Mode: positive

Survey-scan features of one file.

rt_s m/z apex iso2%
42 110.000 1.1e3 -
42 640.892 7.6e2 -
42 638.893 6.4e2 -
42 200.978 5.6e2 -
42 641.893 5.3e2 -
42 413.893 2.8e2 -
42 201.982 1.7e2 -
42 526.914 1.5e2 -
42 525.915 1.2e2 -
43 182.965 6.4e2 -
43 639.896 5.2e2 -
43 112.008 4.1e2 -
43 642.890 4.1e2 -
43 382.934 3.7e2 -
43 671.848 3.6e2 -
43 669.848 3.4e2 -
43 254.948 2.9e2 -
43 670.849 2.8e2 -
43 225.995 2.7e2 -
43 268.954 2.6e2 -
43 672.843 2.6e2 -
43 224.997 2.5e2 -
43 184.967 2.5e2 -
43 128.024 2.2e2 -
43 183.971 2.2e2 -
43 643.882 2.2e2 -
43 202.979 1.9e2 -
43 612.896 1.5e2 -
43 231.933 1.4e2 -
43 299.906 1.4e2 -
43 415.890 1.4e2 -
43 270.956 1.3e2 -
43 613.895 1.2e2 -
43 223.993 7.3e2 -
43 213.922 3.2e2 -
43 383.934 2.1e2 -
43 114.989 2.0e2 -
44 111.011 3.8e2 -
44 140.966 2.7e2 -
44 151.040 1.7e2 -
46 320.870 1.3e3 -
46 322.873 5.8e2 -
46 526.765 5.0e2 -
46 442.805 4.1e2 -
46 444.799 1.3e2 -
47 542.739 7.0e2 -
47 458.776 6.2e2 -
47 274.880 5.5e2 -
47 294.851 1.5e2 -
47 206.886 2.2e3 -
47 208.891 6.4e2 -
47 364.800 2.2e2 -
47 382.774 2.2e2 -
47 190.919 1.6e2 -
48 290.850 3.7e3 -
48 122.925 1.5e3 -
48 292.853 1.2e3 -
48 632.661 3.7e2 -
48 124.926 2.7e2 -
48 448.762 1.9e2 -
48 622.655 1.5e2 -
50 185.039 6.4e2 -
50 171.023 3.1e2 -
50 296.073 1.4e2 -
51 148.062 7.1e2 -
51 130.051 5.6e2 -
51 215.024 2.8e2 -
51 104.070 1.8e2 -
51 102.055 1.7e2 -
52 147.081 2.9e2 -
52 219.032 3.1e2 -
53 455.119 1.3e3 -
53 457.116 1.7e2 -
54 517.011 2.8e2 -
55 293.070 5.9e2 -
55 116.071 4.8e2 -
55 148.065 4.1e2 -
55 543.140 9.8e2 -
55 276.125 3.7e2 -
55 343.132 3.1e2 -
55 127.042 2.8e2 -
55 145.054 2.0e2 -
55 261.048 1.8e2 -
55 123.058 1.7e2 -
55 489.201 1.7e2 -
55 161.097 1.4e2 -
56 381.063 4.8e3 -
56 348.074 1.5e3 -
56 723.210 7.4e2 -
56 263.022 5.3e2 -
56 279.054 1.9e2 -
56 484.124 1.6e2 -
56 382.087 1.1e3 -
56 383.084 9.3e2 -
56 365.108 7.9e2 -
56 613.176 1.8e2 -
56 643.183 1.6e2 -
56 725.210 1.2e2 -
57 460.207 3.3e2 -
57 118.089 2.6e2 -
